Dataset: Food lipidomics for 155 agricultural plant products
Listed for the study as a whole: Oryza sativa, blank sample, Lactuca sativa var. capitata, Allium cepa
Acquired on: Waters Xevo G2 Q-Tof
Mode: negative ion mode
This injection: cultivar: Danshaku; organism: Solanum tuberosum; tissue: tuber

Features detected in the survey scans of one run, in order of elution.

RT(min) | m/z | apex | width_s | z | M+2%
13.76 | 160.845 | 2.8e2 | 4 | - | -
13.76 | 322.714 | 2.4e2 | 5 | - | -
13.77 | 276.742 | 2.8e2 | 1 | - | -
13.77 | 162.839 | 2.2e2 | 3 | - | -
13.77 | 324.718 | 2.4e2 | 1 | - | -
13.77 | 119.021 | 2.0e2 | 1 | - | -
13.78 | 137.009 | 1.5e2 | 2 | - | -
13.78 | 232.763 | 1.8e2 | 1 | - | -
13.79 | 219.847 | 3.9e2 | 3 | - | -
13.79 | 136.864 | 3.7e2 | 2 | - | -
13.79 | 220.847 | 1.2e2 | 2 | - | -
13.80 | 106.039 | 1.0e2 | 3 | - | -
13.80 | 130.045 | 1.5e2 | 2 | - | -
13.80 | 182.922 | 3.7e2 | 2 | - | -
13.80 | 243.900 | 1.9e2 | 3 | - | -
13.80 | 107.026 | 1.4e2 | 1 | - | -
13.81 | 130.042 | 2.4e2 | 4 | - | -
13.81 | 142.882 | 1.5e2 | 3 | - | -
13.81 | 206.971 | 1.5e2 | 2 | - | -
13.81 | 257.814 | 1.1e2 | 1 | - | -
13.82 | 160.846 | 2.1e2 | 2 | - | -
13.82 | 320.722 | 3.4e2 | 2 | - | -
13.82 | 214.875 | 1.8e2 | 3 | - | -
13.82 | 195.908 | 1.5e2 | 3 | - | -
13.82 | 148.056 | 1.4e2 | 2 | - | -
13.83 | 143.865 | 2.7e2 | 1 | - | -
13.83 | 324.715 | 2.6e2 | 2 | - | -
13.83 | 320.715 | 3.7e2 | 5 | - | -
13.84 | 142.886 | 1.8e2 | 2 | - | -
13.84 | 278.741 | 2.2e2 | 4 | - | -
13.85 | 144.880 | 1.8e2 | 2 | - | -
13.85 | 141.867 | 2.6e2 | 1 | - | -
13.85 | 221.846 | 4.1e2 | 5 | - | -
13.85 | 322.719 | 3.8e2 | 3 | - | -
13.85 | 189.861 | 3.2e2 | 5 | - | -
13.85 | 146.940 | 1.8e2 | 3 | - | -
13.85 | 184.922 | 1.5e2 | 2 | - | -
13.85 | 146.965 | 1.4e2 | 2 | - | -
13.86 | 180.925 | 5.0e2 | 5 | - | -
13.86 | 187.860 | 4.9e2 | 3 | - | -
13.86 | 121.041 | 2.2e2 | 4 | - | -
13.86 | 148.052 | 1.9e2 | 1 | - | -
13.86 | 243.897 | 1.4e2 | 3 | - | -
13.86 | 166.909 | 1.2e2 | 2 | - | -
13.87 | 132.860 | 2.0e2 | 2 | - | -
13.87 | 219.844 | 4.2e2 | 2 | - | -
13.87 | 141.872 | 2.0e2 | 5 | - | -
13.87 | 106.040 | 1.9e2 | 2 | - | -
13.87 | 143.867 | 1.9e2 | 3 | - | -
13.88 | 122.037 | 1.0e2 | 3 | - | -
13.89 | 206.974 | 2.8e2 | 3 | - | -
13.90 | 141.864 | 1.7e2 | 2 | - | -
13.91 | 144.879 | 1.9e2 | 3 | - | -
13.91 | 107.026 | 1.7e2 | 5 | - | -
13.92 | 322.713 | 3.4e2 | 2 | - | -
13.92 | 210.954 | 3.1e2 | 2 | - | -
13.92 | 187.869 | 2.0e2 | 2 | - | -
13.93 | 320.720 | 2.7e2 | 1 | - | -
13.93 | 141.869 | 2.6e2 | 1 | - | -
13.93 | 162.838 | 2.7e2 | 3 | - | -
13.93 | 256.955 | 1.8e2 | 2 | - | -
13.95 | 132.869 | 4.3e2 | 6 | - | -
13.95 | 144.884 | 1.5e2 | 3 | - | -
13.95 | 187.857 | 4.5e2 | 2 | - | -
13.95 | 180.920 | 3.6e2 | 2 | - | -
13.96 | 119.023 | 1.7e2 | 1 | - | -
13.96 | 119.029 | 2.4e2 | 2 | - | -
13.96 | 136.053 | 2.5e2 | 1 | - | -
13.97 | 324.717 | 2.0e2 | 2 | - | -
13.97 | 219.847 | 3.0e2 | 1 | - | -
13.97 | 320.719 | 2.8e2 | 1 | - | -
13.98 | 295.040 | 1.1e2 | 2 | - | -
13.98 | 189.857 | 3.1e2 | 5 | - | -
13.99 | 123.058 | 2.7e2 | 1 | - | -
13.99 | 136.866 | 1.9e2 | 4 | - | -
13.99 | 274.742 | 1.5e2 | 2 | - | -
14.01 | 318.716 | 1.0e2 | 2 | - | -
14.01 | 322.708 | 2.7e2 | 3 | - | -
14.02 | 162.837 | 4.0e2 | 2 | - | -
14.02 | 136.861 | 1.8e2 | 2 | - | -
14.02 | 320.711 | 2.2e2 | 3 | - | -
14.02 | 166.902 | 1.7e2 | 1 | - | -
14.02 | 216.877 | 1.3e2 | 2 | - | -
14.02 | 324.708 | 1.1e2 | 3 | - | -
14.03 | 134.863 | 4.5e2 | 4 | - | -
14.03 | 160.841 | 3.9e2 | 4 | - | -
14.03 | 189.852 | 2.9e2 | 2 | - | -
14.03 | 106.040 | 1.0e2 | 1 | - | -
14.03 | 178.978 | 2.2e2 | 6 | - | -
14.03 | 143.865 | 1.6e2 | 3 | - | -
14.04 | 168.887 | 2.9e2 | 2 | - | -
14.04 | 144.884 | 2.8e2 | 3 | - | -
14.04 | 257.824 | 1.7e2 | 3 | - | -
14.05 | 195.813 | 3.7e2 | 2 | - | -
14.05 | 243.895 | 2.1e2 | 2 | - | -
14.05 | 174.952 | 2.0e2 | 2 | - | -
14.06 | 197.807 | 2.7e2 | 7 | - | -
14.06 | 180.921 | 2.4e2 | 3 | - | -
14.06 | 214.881 | 1.5e2 | 1 | - | -
14.06 | 127.051 | 1.0e2 | 2 | - | -
14.06 | 107.023 | 2.5e2 | 3 | - | -
14.07 | 160.839 | 3.1e2 | 2 | - | -
14.07 | 102.950 | 1.5e2 | 1 | - | -
14.08 | 286.756 | 1.5e2 | 2 | - | -
14.09 | 320.709 | 2.6e2 | 2 | - | -
14.09 | 278.737 | 3.0e2 | 2 | - | -
14.09 | 168.883 | 1.6e2 | 4 | - | -
14.09 | 136.049 | 1.4e2 | 2 | - | -
14.09 | 182.919 | 4.4e2 | 2 | - | -
14.09 | 187.862 | 3.3e2 | 3 | - | -
14.09 | 120.052 | 1.3e2 | 3 | - | -
14.09 | 184.953 | 1.2e2 | 2 | - | -
14.12 | 219.848 | 4.9e2 | 5 | - | -
14.12 | 232.762 | 3.1e2 | 3 | - | -
14.12 | 189.857 | 2.3e2 | 2 | - | -
14.13 | 160.838 | 4.6e2 | 2 | - | -
14.13 | 187.859 | 4.5e2 | 1 | - | -
14.13 | 136.861 | 3.8e2 | 1 | - | -
14.13 | 123.055 | 1.2e2 | 2 | - | -
14.14 | 214.878 | 2.1e2 | 3 | - | -
14.14 | 142.882 | 2.0e2 | 2 | - | -
14.14 | 109.040 | 4.7e2 | 2 | - | -
14.14 | 144.881 | 2.1e2 | 4 | - | -
14.14 | 122.899 | 1.3e2 | 2 | - | -
14.14 | 295.043 | 1.4e2 | 1 | - | -
14.14 | 102.948 | 1.3e2 | 2 | - | -
14.15 | 324.720 | 1.1e2 | 1 | - | -
14.15 | 125.872 | 2.4e2 | 1 | - | -
14.15 | 195.817 | 2.4e2 | 4 | - | -
14.16 | 221.840 | 4.0e2 | 3 | - | -
14.16 | 341.042 | 1.7e2 | 1 | - | -
14.16 | 146.940 | 1.2e2 | 2 | - | -
14.16 | 197.808 | 3.4e2 | 2 | - | -
14.16 | 178.979 | 2.4e2 | 5 | - | -
14.16 | 137.008 | 1.6e2 | 1 | - | -
14.17 | 197.805 | 2.7e2 | 1 | - | -
14.18 | 278.741 | 1.8e2 | 3 | - | -
14.18 | 182.922 | 3.6e2 | 3 | - | -
14.18 | 121.040 | 1.5e2 | 3 | - | -
14.19 | 168.883 | 3.5e2 | 1 | - | -
14.19 | 134.869 | 2.8e2 | 2 | - | -
14.19 | 318.724 | 1.2e2 | 2 | - | -
14.19 | 180.920 | 3.2e2 | 2 | - | -
14.19 | 109.038 | 2.7e2 | 2 | - | -
14.19 | 160.845 | 3.0e2 | 2 | - | -
14.19 | 255.825 | 1.2e2 | 2 | - | -
14.20 | 127.054 | 1.3e2 | 2 | - | -
14.21 | 276.745 | 2.6e2 | 2 | - | -
14.21 | 122.035 | 1.7e2 | 3 | - | -
14.21 | 184.946 | 1.5e2 | 3 | - | -
14.22 | 210.948 | 4.0e2 | 3 | - | -
14.22 | 125.872 | 2.2e2 | 2 | - | -
14.22 | 100.935 | 1.8e2 | 3 | - | -
14.22 | 341.058 | 1.5e2 | 2 | - | -
14.22 | 257.816 | 1.8e2 | 4 | - | -
14.22 | 164.838 | 1.2e2 | 3 | - | -
14.23 | 162.840 | 4.1e2 | 3 | - | -
14.23 | 187.861 | 3.8e2 | 2 | - | -
14.24 | 136.868 | 1.4e2 | 3 | - | -
14.24 | 216.875 | 1.3e2 | 3 | - | -
14.24 | 255.817 | 1.1e2 | 5 | - | -
14.25 | 180.923 | 3.6e2 | 4 | - | -
14.25 | 207.919 | 9.8e1 | 2 | - | -
14.25 | 276.736 | 1.3e2 | 3 | - | -
14.26 | 123.055 | 1.6e2 | 2 | - | -
14.26 | 206.974 | 1.6e2 | 3 | - | -
14.27 | 214.883 | 1.3e2 | 1 | - | -
14.27 | 324.712 | 3.3e2 | 2 | - | -
14.27 | 174.959 | 9.8e1 | 4 | - | -
14.28 | 322.706 | 2.5e2 | 2 | - | -
14.28 | 160.840 | 2.3e2 | 5 | - | -
14.28 | 122.893 | 1.0e2 | 2 | - | -
14.28 | 136.861 | 3.7e2 | 1 | - | -
14.28 | 121.039 | 2.8e2 | 3 | - | -
14.29 | 210.947 | 4.6e2 | 3 | - | -
14.29 | 160.843 | 2.6e2 | 2 | - | -
14.29 | 135.021 | 1.1e2 | 1 | - | -
14.29 | 305.939 | 1.2e2 | 2 | - | -
14.30 | 243.901 | 2.6e2 | 1 | - | -
14.30 | 162.835 | 2.2e2 | 2 | - | -
14.30 | 184.949 | 1.6e2 | 2 | - | -
14.31 | 324.713 | 3.3e2 | 1 | - | -
14.31 | 178.980 | 3.0e2 | 1 | - | -
14.32 | 221.841 | 3.6e2 | 5 | - | -
14.32 | 261.890 | 3.4e2 | 2 | - | -
14.32 | 137.004 | 1.2e2 | 2 | - | -
14.32 | 102.948 | 2.3e2 | 2 | - | -
14.32 | 182.922 | 1.7e2 | 6 | - | -
14.33 | 189.860 | 2.8e2 | 3 | - | -
14.33 | 107.024 | 1.7e2 | 5 | - | -
14.33 | 168.888 | 3.6e2 | 2 | - | -
14.33 | 141.868 | 3.1e2 | 3 | - | -
14.34 | 109.040 | 3.8e2 | 5 | - | -
14.34 | 168.881 | 3.4e2 | 2 | - | -
14.35 | 137.007 | 2.0e2 | 4 | - | -
14.35 | 295.047 | 1.2e2 | 2 | - | -
14.35 | 206.975 | 1.9e2 | 3 | - | -
14.36 | 214.884 | 2.2e2 | 2 | - | -
14.36 | 142.038 | 1.6e2 | 3 | - | -
14.36 | 182.839 | 1.0e2 | 2 | - | -
